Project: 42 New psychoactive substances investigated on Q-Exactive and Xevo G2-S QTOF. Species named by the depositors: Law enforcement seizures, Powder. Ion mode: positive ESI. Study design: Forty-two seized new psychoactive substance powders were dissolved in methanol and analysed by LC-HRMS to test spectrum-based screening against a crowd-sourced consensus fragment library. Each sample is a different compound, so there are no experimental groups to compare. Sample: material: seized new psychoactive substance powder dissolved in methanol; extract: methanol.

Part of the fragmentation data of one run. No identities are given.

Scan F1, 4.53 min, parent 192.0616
Vs > 50 % | 128.019
S 15–50 % | 146.030	129.022
M 4–15 % | 100.025	110.009	130.017	105.004	86.993	151.036	82.014	59.050	118.035	147.031

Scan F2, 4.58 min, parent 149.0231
Vs > 50 % | 123.965	128.019
S 15–50 % | 64.929	100.025	89.060	146.030
M 4–15 % | 149.024	105.004	118.037	86.994	146.982	105.955	110.010	124.970	82.015

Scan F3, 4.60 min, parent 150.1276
Vs > 50 % | 128.019	150.128
S 15–50 % | 89.060	100.025	146.030	105.004	118.035
M 4–15 % | 86.993	82.014	134.060	129.020	110.009	123.015	68.984	59.050	73.066

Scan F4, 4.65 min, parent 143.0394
Vs > 50 % | 121.966
M 4–15 % | 62.930	79.019	88.024	103.957	59.061

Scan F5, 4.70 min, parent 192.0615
Vs > 50 % | 128.019
S 15–50 % | 146.030	100.025	129.022
M 4–15 % | 110.009	130.018	105.004	86.994	151.035	118.036	82.014	147.031	59.050

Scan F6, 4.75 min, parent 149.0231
Vs > 50 % | 123.965
S 15–50 % | 128.019	64.928	100.025	89.060
M 4–15 % | 105.005	149.024	146.030	86.994	105.954	110.010	118.037	82.015	146.982	124.969	73.066

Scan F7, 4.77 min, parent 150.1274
Vs > 50 % | 128.019	150.128
S 15–50 % | 100.025	89.060	146.030	105.005	118.035
M 4–15 % | 86.994	82.014	129.021	110.009	134.062	68.984	123.015	101.026

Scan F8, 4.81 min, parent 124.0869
Vs > 50 % | 124.087	122.097
S 15–50 % | 88.024
M 4–15 % | 79.019	84.961
W ≤ 4 % | 56.966

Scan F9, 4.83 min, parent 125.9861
Vs > 50 % | 124.087
S 15–50 % | 84.960	124.078
M 4–15 % | 81.071	58.066	124.041

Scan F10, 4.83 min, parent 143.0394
Vs > 50 % | 121.966
S 15–50 % | 79.019
M 4–15 % | 62.930	88.024	103.956

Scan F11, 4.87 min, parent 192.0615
Vs > 50 % | 128.019
S 15–50 % | 146.030	129.022
M 4–15 % | 100.025	130.018	110.009	86.994	105.005	82.015	151.036	59.050	118.035

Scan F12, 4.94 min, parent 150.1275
Vs > 50 % | 128.019	150.128
S 15–50 % | 89.060	100.025	146.032	105.005	118.035
M 4–15 % | 82.014	86.993	110.009	134.060	129.022	68.983	123.016

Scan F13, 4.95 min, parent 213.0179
Vs > 50 % | 88.953	84.960
S 15–50 % | 143.997	147.990	88.076	102.972	125.988
M 4–15 % | 106.965	129.980

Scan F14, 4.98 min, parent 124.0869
Vs > 50 % | 124.087	122.097
M 4–15 % | 79.019	88.024	84.961
W ≤ 4 % | 83.062	56.966	96.045

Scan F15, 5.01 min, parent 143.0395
Vs > 50 % | 121.966
S 15–50 % | 79.019
M 4–15 % | 88.024	62.930	103.957

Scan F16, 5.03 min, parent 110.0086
Vs > 50 % | 108.082	70.066
S 15–50 % | 69.046	67.056

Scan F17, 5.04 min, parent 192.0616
Vs > 50 % | 128.019
S 15–50 % | 146.030	100.025	129.022
M 4–15 % | 110.010	130.018	105.004	86.994	151.036	82.015	118.035	59.050

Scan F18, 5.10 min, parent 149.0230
Vs > 50 % | 123.965
S 15–50 % | 128.019	64.928	100.026
M 4–15 % | 89.061	105.004	149.023	146.032	118.037	86.994	124.969	146.982	82.015	105.956	110.010	73.066	134.062

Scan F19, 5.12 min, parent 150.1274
Vs > 50 % | 128.019	150.128
S 15–50 % | 89.060	100.025	146.032	105.004	86.993	118.035
M 4–15 % | 82.015	110.009	129.022	134.062	68.984	123.015

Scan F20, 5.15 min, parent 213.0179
Vs > 50 % | 84.960	88.954
S 15–50 % | 143.997	147.990	88.076	106.965
M 4–15 % | 129.981	125.987	102.971	135.082	114.056

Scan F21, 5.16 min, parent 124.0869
Vs > 50 % | 124.087	122.097
M 4–15 % | 79.019	84.960	88.025
W ≤ 4 % | 83.062	56.966

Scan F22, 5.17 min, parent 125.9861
Vs > 50 % | 124.087
S 15–50 % | 84.961
M 4–15 % | 124.078	81.071	102.971	58.066

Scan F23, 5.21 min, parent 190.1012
Vs > 50 % | 121.065
S 15–50 % | 81.071
M 4–15 % | 122.068

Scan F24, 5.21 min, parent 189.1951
Vs > 50 % | 121.065
S 15–50 % | 81.071
M 4–15 % | 122.068

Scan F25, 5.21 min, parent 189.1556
Vs > 50 % | 121.065
S 15–50 % | 81.071
M 4–15 % | 122.068

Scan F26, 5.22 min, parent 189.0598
Vs > 50 % | 121.065
S 15–50 % | 81.071
M 4–15 % | 122.068

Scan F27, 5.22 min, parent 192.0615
Vs > 50 % | 122.068	121.065
S 15–50 % | 190.134	81.070	82.074
M 4–15 % | 128.019	123.072

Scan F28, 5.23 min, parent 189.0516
Vs > 50 % | 121.065
S 15–50 % | 81.071
M 4–15 % | 122.068

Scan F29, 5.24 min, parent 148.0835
Vs > 50 % | 123.965
S 15–50 % | 64.928
M 4–15 % | 91.055	105.954	148.084

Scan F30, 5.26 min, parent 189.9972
Vs > 50 % | 121.065
S 15–50 % | 81.071
M 4–15 % | 122.068	128.021

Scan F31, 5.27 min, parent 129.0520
Vs > 50 % | 88.076
M 4–15 % | 89.081	89.072

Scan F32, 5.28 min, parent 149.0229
Vs > 50 % | 123.965
S 15–50 % | 128.019	64.928	100.025
M 4–15 % | 89.060	146.030	149.024	118.035	105.005	146.982	124.969	86.994	82.015	110.010

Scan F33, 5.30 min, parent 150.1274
Vs > 50 % | 128.019	150.128
S 15–50 % | 89.060	100.025	146.032	105.004	118.035	86.994
M 4–15 % | 82.014	134.060	129.021	110.010	123.016	68.984

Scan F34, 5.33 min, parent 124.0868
Vs > 50 % | 124.087	122.097
M 4–15 % | 88.024	79.019	84.961
W ≤ 4 % | 83.062

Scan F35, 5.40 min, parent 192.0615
Vs > 50 % | 128.019
S 15–50 % | 146.030	100.025	129.022
M 4–15 % | 110.009	130.017	105.004	86.993	82.014	151.036	118.035	59.050

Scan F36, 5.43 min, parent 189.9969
Vs > 50 % | 128.019	121.065
S 15–50 % | 146.030	166.981
M 4–15 % | 81.071	100.025	110.010	164.986	122.068	151.035	86.994	105.005

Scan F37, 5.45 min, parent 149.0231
Vs > 50 % | 123.965
S 15–50 % | 128.019	64.928
M 4–15 % | 100.025	89.060	105.004	146.030	149.023	124.969	118.035	105.955	146.982	86.994	110.010	82.015

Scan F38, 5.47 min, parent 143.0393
Vs > 50 % | 121.966
M 4–15 % | 62.930	79.019	88.024	103.957	59.061

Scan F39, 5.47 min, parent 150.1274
Vs > 50 % | 128.019	150.128
S 15–50 % | 89.060	100.025	105.004	146.030	118.035
M 4–15 % | 129.022	86.994	110.009	134.060	82.014	68.984

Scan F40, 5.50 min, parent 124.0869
Vs > 50 % | 124.087	122.097
M 4–15 % | 79.019	88.024	84.961
W ≤ 4 % | 83.062
